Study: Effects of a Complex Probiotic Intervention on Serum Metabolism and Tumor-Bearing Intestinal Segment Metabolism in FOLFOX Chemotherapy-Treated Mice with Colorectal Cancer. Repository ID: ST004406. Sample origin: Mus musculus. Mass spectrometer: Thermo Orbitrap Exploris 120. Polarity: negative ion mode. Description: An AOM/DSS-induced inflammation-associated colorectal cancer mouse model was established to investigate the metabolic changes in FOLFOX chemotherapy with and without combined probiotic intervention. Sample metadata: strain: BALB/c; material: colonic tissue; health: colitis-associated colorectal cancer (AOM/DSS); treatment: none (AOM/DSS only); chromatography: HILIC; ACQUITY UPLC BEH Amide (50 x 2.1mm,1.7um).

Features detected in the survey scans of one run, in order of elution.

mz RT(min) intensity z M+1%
640.330 1.16 1.3e5 - -
490.488 1.16 1.2e5 - -
1078.516 1.16 1.2e5 - -
871.341 1.16 1.2e5 - -
331.478 1.16 1.2e5 - -
327.484 1.16 1.2e5 - -
604.995 1.16 1.1e5 - -
303.979 1.16 1.1e5 - -
248.979 1.16 1.1e5 - -
781.006 1.16 1.1e5 - -
834.009 1.16 1.1e5 - -
552.658 1.16 1.1e5 - -
246.981 1.16 1.0e5 - -
461.989 1.16 8.9e4 - -
427.652 1.16 8.4e4 - -
140.975 1.17 1.1e6 - -
142.972 1.17 9.7e5 - -
70.946 1.17 8.3e5 - -
838.003 1.17 7.4e5 1 57
695.330 1.17 5.9e5 1 17
694.665 1.17 5.4e5 - -
1052.012 1.17 5.4e5 1 48
693.999 1.17 5.0e5 - -
1050.015 1.17 4.1e5 1 82
836.672 1.17 4.0e5 3 126
695.996 1.17 3.9e5 - -
946.006 1.17 3.6e5 1 54
89.969 1.17 3.5e5 - -
197.972 1.17 3.4e5 - -
1050.682 1.17 3.3e5 3 102
693.333 1.17 3.3e5 - -
980.012 1.17 3.3e5 - -
144.969 1.17 3.0e5 - -
97.965 1.17 3.0e5 - -
943.011 1.17 2.9e5 2 87
979.345 1.17 2.7e5 1 33
978.680 1.17 2.6e5 1 49
872.673 1.17 2.4e5 - -
783.003 1.17 2.4e5 - -
329.482 1.17 2.4e5 - -
1015.345 1.17 2.4e5 - -
874.004 1.17 2.3e5 - -
125.946 1.17 2.2e5 - -
784.335 1.17 2.0e5 - -
839.501 1.17 2.0e5 - -
802.003 1.17 2.0e5 - -
642.329 1.17 1.9e5 - -
836.506 1.17 1.9e5 - -
840.667 1.17 1.8e5 - -
677.662 1.17 1.8e5 - -
330.479 1.17 1.8e5 - -
783.669 1.17 1.8e5 - -
355.983 1.17 1.7e5 - -
328.483 1.17 1.7e5 - -
977.348 1.17 1.7e5 - -
660.660 1.17 1.7e5 - -
802.669 1.17 1.7e5 - -
659.329 1.17 1.6e5 - -
356.981 1.17 1.6e5 - -
623.994 1.17 1.6e5 - -
640.996 1.17 1.6e5 - -
551.992 1.17 1.6e5 - -
1105.016 1.17 1.6e5 - -
500.320 1.17 1.5e5 - -
517.988 1.17 1.5e5 - -
1054.677 1.17 1.4e5 3 129
498.989 1.17 1.4e5 - -
785.666 1.17 1.4e5 - -
463.986 1.17 1.4e5 - -
659.996 1.17 1.4e5 - -
803.333 1.17 1.4e5 - -
500.985 1.17 1.4e5 - -
1048.685 1.17 1.4e5 3 137
409.984 1.17 1.4e5 - -
1013.348 1.17 1.4e5 - -
641.661 1.17 1.4e5 - -
676.331 1.17 1.4e5 - -
927.673 1.17 1.3e5 - -
841.997 1.17 1.3e5 - -
838.333 1.17 1.3e5 - -
765.335 1.17 1.3e5 - -
1052.346 1.17 1.3e5 3 230
623.328 1.17 1.3e5 - -
464.985 1.17 1.2e5 - -
1032.349 1.17 1.2e5 - -
108.919 1.17 1.2e5 - -
925.012 1.17 1.1e5 - -
106.922 1.17 1.1e5 - -
870.676 1.17 1.1e5 - -
1056.007 1.17 1.1e5 - -
766.001 1.17 1.1e5 - -
675.001 1.17 1.1e5 - -
460.991 1.17 1.0e5 - -
1158.022 1.17 1.0e5 - -
99.962 1.17 1.0e5 - -
74.940 1.17 1.0e5 - -
976.683 1.17 9.6e4 - -
383.483 1.17 9.5e4 - -
1018.010 1.18 1.8e5 - -
944.677 1.18 1.6e5 - -
658.664 1.18 1.4e5 - -
1051.513 1.18 1.4e5 - -
782.337 1.18 1.3e5 - -
926.342 1.18 1.3e5 - -
767.334 1.18 1.1e5 - -
1010.762 1.18 1.1e5 2 121
931.258 1.18 9.9e4 - -
605.661 1.18 9.5e4 - -
1077.017 1.19 1.3e5 - -
766.667 1.19 8.9e4 - -
123.949 1.20 2.0e5 - -
946.506 1.20 1.9e5 2 101
984.006 1.20 8.9e4 - -
837.754 1.20 7.8e4 - -
197.807 1.23 4.0e5 - -
283.050 1.23 3.0e5 - -
195.810 1.23 2.8e5 - -
981.342 1.23 2.7e5 - -
199.804 1.23 1.8e5 - -
942.513 1.23 1.8e5 - -
1014.682 1.23 1.7e5 - -
784.002 1.23 1.6e5 - -
930.758 1.23 1.5e5 - -
1035.677 1.23 1.2e5 - -
281.053 1.24 9.7e5 - -
1017.343 1.24 1.9e5 - -
1049.350 1.24 1.7e5 - -
1033.015 1.24 1.6e5 - -
1078.015 1.24 1.4e5 - -
917.509 1.24 1.2e5 - -
391.260 1.24 1.2e5 - -
1053.514 1.24 1.1e5 - -
945.257 1.24 1.1e5 - -
1105.516 1.24 9.8e4 - -
136.028 1.25 7.0e5 - -
92.025 1.25 2.7e5 - -
214.020 1.25 2.5e5 - -
172.004 1.25 2.2e5 - -
982.674 1.25 2.0e5 - -
947.504 1.25 1.7e5 2 80
1065.264 1.25 1.3e5 - -
918.504 1.25 1.3e5 - -
198.953 1.25 1.2e5 - -
1034.344 1.25 1.2e5 - -
1104.017 1.25 1.2e5 - -
1076.516 1.25 1.2e5 - -
945.008 1.26 4.3e5 2 75
837.504 1.26 2.4e5 - -
317.224 1.26 1.7e5 - -
223.976 1.26 1.4e5 - -
697.993 1.26 1.3e5 - -
206.042 1.26 1.2e5 - -
1091.768 1.26 1.0e5 - -
1012.764 1.26 1.0e5 - -
946.673 1.26 1.0e5 - -
946.753 1.26 1.0e5 - -
904.258 1.26 8.6e4 - -
167.017 1.27 2.1e5 - -
410.086 1.27 2.1e5 - -
339.209 1.27 2.0e5 - -
236.092 1.28 6.4e5 - -
164.997 1.28 3.0e5 - -
162.842 1.28 2.2e5 - -
157.908 1.28 2.0e5 - -
130.889 1.28 1.7e5 - -
128.892 1.28 1.7e5 - -
315.209 1.28 1.3e5 - -
231.008 1.28 9.9e4 - -
363.208 1.28 9.7e4 - -
215.013 1.29 1.3e6 - -
792.528 1.29 1.2e6 1 70
742.537 1.29 1.2e6 1 26
738.505 1.29 1.2e6 1 41
369.227 1.29 1.2e6 1 20
103.003 1.29 1.1e6 - -
764.519 1.29 1.1e6 - -
816.529 1.29 1.0e6 - -
820.559 1.29 1.0e6 1 78
255.047 1.29 9.5e5 - -
770.528 1.29 8.7e5 1 38
405.203 1.29 8.2e5 1 21
282.085 1.29 7.8e5 - -
774.541 1.29 7.3e5 1 47
597.302 1.29 6.9e5 - -
321.094 1.29 6.4e5 - -
75.008 1.29 6.0e5 - -
131.071 1.29 5.7e5 - -
329.189 1.29 5.5e5 - -
765.505 1.29 5.4e5 - -
163.840 1.29 4.6e5 - -
789.503 1.29 4.4e5 - -
259.022 1.29 4.3e5 - -
776.556 1.29 4.2e5 1 42
140.986 1.29 4.0e5 - -
225.007 1.29 3.9e5 - -
778.571 1.29 3.8e5 1 48
726.542 1.29 3.6e5 - -
783.516 1.29 3.6e5 1 54
211.108 1.29 3.5e5 - -
182.929 1.29 3.3e5 - -
223.996 1.29 3.1e5 - -
807.519 1.29 2.8e5 1 34
198.026 1.29 2.5e5 - -
159.041 1.29 2.4e5 - -
313.131 1.29 2.4e5 - -
164.839 1.29 2.3e5 - -
698.510 1.29 2.3e5 - -
267.072 1.29 2.1e5 - -
303.012 1.29 2.0e5 - -
152.883 1.29 2.0e5 - -
498.290 1.29 2.0e5 - -
480.279 1.29 2.0e5 - -
155.911 1.29 1.9e5 - -
199.001 1.29 1.9e5 - -
859.530 1.29 1.8e5 - -
146.866 1.29 1.8e5 - -
759.515 1.29 1.7e5 1 66
229.064 1.29 1.7e5 - -
184.927 1.29 1.6e5 - -
167.834 1.29 1.5e5 - -
393.227 1.29 1.3e5 - -
85.171 1.29 1.2e5 - -
266.043 1.29 1.2e5 - -
261.018 1.29 1.1e5 - -
367.211 1.29 1.1e5 - -
342.076 1.29 1.1e5 - -
193.024 1.29 1.1e5 - -
331.148 1.29 8.7e4 - -
790.539 1.30 1.1e6 1 53
208.028 1.30 1.1e6 - -
786.505 1.30 8.1e5 1 49
224.067 1.30 7.8e5 - -
300.073 1.30 7.7e5 - -
189.003 1.30 7.4e5 - -
191.019 1.30 7.1e5 - -
209.948 1.30 6.4e5 - -
788.519 1.30 4.7e5 - -
205.028 1.30 4.6e5 - -
276.028 1.30 4.1e5 - -
286.924 1.30 4.1e5 - -
572.479 1.30 4.0e5 1 50
161.009 1.30 4.0e5 - -
340.079 1.30 3.9e5 - -
183.015 1.30 3.8e5 - -
138.970 1.30 3.8e5 - -
288.921 1.30 3.7e5 - -
432.222 1.30 3.5e5 - -
295.111 1.30 3.3e5 - -
257.067 1.30 3.2e5 - -
304.895 1.30 3.0e5 - -
898.542 1.30 3.0e5 - -
248.034 1.30 2.9e5 - -
261.054 1.30 2.9e5 - -
847.579 1.30 2.7e5 - -
302.898 1.30 2.6e5 - -
198.017 1.30 2.5e5 - -
329.151 1.30 2.5e5 - -
855.500 1.30 2.4e5 - -
124.971 1.30 2.3e5 - -
569.271 1.30 2.2e5 - -
272.033 1.30 2.1e5 - -
858.550 1.30 2.0e5 - -
230.024 1.30 2.0e5 - -
211.000 1.30 2.0e5 - -
112.015 1.30 2.0e5 - -
882.552 1.30 1.9e5 - -
826.491 1.30 1.8e5 - -
230.997 1.30 1.8e5 - -
824.496 1.30 1.8e5 - -
881.516 1.30 1.7e5 - -
383.206 1.30 1.7e5 - -
268.030 1.30 1.7e5 - -
780.470 1.30 1.6e5 - -
171.888 1.30 1.3e5 - -
465.098 1.30 1.2e5 - -
199.037 1.30 1.2e5 - -
371.243 1.30 1.1e5 - -
356.074 1.30 1.1e5 - -
796.442 1.30 1.1e5 - -
197.021 1.30 9.3e4 - -
253.030 1.32 1.1e6 1 10
73.029 1.32 7.8e5 - -
135.970 1.32 6.9e5 - -
135.920 1.32 6.7e5 - -
154.036 1.32 6.4e5 - -
121.944 1.32 6.1e5 - -
116.972 1.32 5.9e5 - -
156.004 1.32 3.8e5 - -
843.547 1.32 2.6e5 - -
96.969 1.32 2.3e5 - -
137.917 1.32 2.1e5 - -
161.913 1.32 1.9e5 - -
374.217 1.32 1.9e5 - -
494.287 1.32 1.4e5 - -
850.487 1.32 1.1e5 - -
823.461 1.32 1.1e5 - -
90.027 1.32 1.1e5 - -
814.541 1.32 8.7e4 - -
112.985 1.33 9.8e5 - -
79.957 1.33 8.2e5 - -
135.894 1.33 7.7e5 - -
144.030 1.33 6.6e5 - -
389.208 1.33 6.4e5 1 24
132.900 1.33 3.7e5 - -
326.109 1.33 3.3e5 - -
137.891 1.33 2.7e5 - -
130.957 1.33 1.7e5 - -
176.980 1.33 1.6e5 - -
192.989 1.33 1.6e5 - -
365.013 1.33 1.3e5 - -
98.966 1.33 1.2e5 - -
149.903 1.33 1.0e5 - -
811.516 1.33 9.0e4 - -
486.093 1.33 8.4e4 - -
819.547 1.34 5.0e5 - -
581.307 1.34 1.6e5 - -
825.502 1.34 1.6e5 - -
192.958 1.34 1.6e5 - -
218.081 1.34 1.2e5 - -
205.035 1.34 1.2e5 - -
179.988 1.34 1.1e5 - -
266.088 1.34 1.0e5 - -
213.051 1.34 9.2e4 - -
247.071 1.34 8.1e4 - -
353.232 1.35 6.4e5 1 21
416.227 1.35 3.6e5 - -
156.066 1.35 2.3e5 - -
871.582 1.35 2.1e5 1 56
727.546 1.35 1.8e5 - -
132.946 1.35 1.5e5 - -
153.868 1.35 1.5e5 - -
286.049 1.35 1.1e5 - -
132.074 1.35 8.3e4 - -
260.033 1.35 8.0e4 - -
572.241 1.36 6.4e5 1 31
129.055 1.36 5.5e5 - -
588.214 1.36 5.0e5 1 30
137.035 1.36 4.1e5 - -
190.035 1.36 4.0e5 - -
615.234 1.36 3.5e5 1 28
160.040 1.36 3.2e5 - -
517.282 1.36 3.0e5 - -
552.271 1.36 1.8e5 - -
180.077 1.36 1.7e5 - -
225.112 1.36 1.5e5 - -
283.154 1.36 1.5e5 - -
856.572 1.36 1.2e5 - -
346.150 1.36 1.2e5 - -
229.047 1.37 6.8e5 - -
253.092 1.37 6.3e5 - -
115.003 1.37 4.0e5 - -
599.260 1.37 3.9e5 1 29
231.044 1.37 2.6e5 - -
117.928 1.37 2.5e5 - -
324.038 1.37 2.2e5 - -
596.286 1.37 1.6e5 - -
190.050 1.37 9.7e4 - -
446.201 1.37 8.0e4 - -
401.300 1.38 1.2e6 1 22
206.081 1.38 4.6e5 - -
528.271 1.38 3.5e5 1 31
98.020 1.38 2.3e5 - -
102.019 1.38 2.1e5 - -
118.969 1.38 2.0e5 - -
474.074 1.38 1.4e5 - -
198.907 1.38 9.2e4 - -
137.024 1.39 8.9e5 - -
512.267 1.39 7.7e5 1 34
166.013 1.39 2.1e5 - -
328.096 1.39 1.8e5 - -
85.004 1.39 1.2e5 - -
555.292 1.39 1.2e5 - -
339.057 1.39 1.1e5 - -
189.113 1.40 1.7e5 - -
849.593 1.40 1.4e5 - -
598.305 1.40 1.1e5 - -
217.034 1.41 1.1e5 - -
98.020 1.43 3.7e5 - -
785.501 1.43 2.0e5 - -
848.583 1.43 1.6e5 - -
869.608 1.43 1.3e5 - -
285.270 1.43 9.3e4 - -
251.078 1.44 4.7e5 - -
419.213 1.44 2.0e5 - -
309.206 1.44 1.1e5 - -
294.008 1.44 9.7e4 - -
113.035 1.44 8.6e4 - -
103.039 1.45 1.2e6 - -
100.004 1.45 1.1e6 - -
98.028 1.45 4.3e5 - -
840.574 1.45 3.2e5 1 57
715.512 1.45 1.7e5 - -
356.217 1.45 1.4e5 - -
880.528 1.45 1.3e5 - -
393.194 1.45 9.0e4 - -
220.064 1.46 7.6e5 - -
743.524 1.46 3.6e5 - -
255.018 1.46 3.4e5 - -
868.604 1.46 2.4e5 - -
817.576 1.46 2.3e5 - -
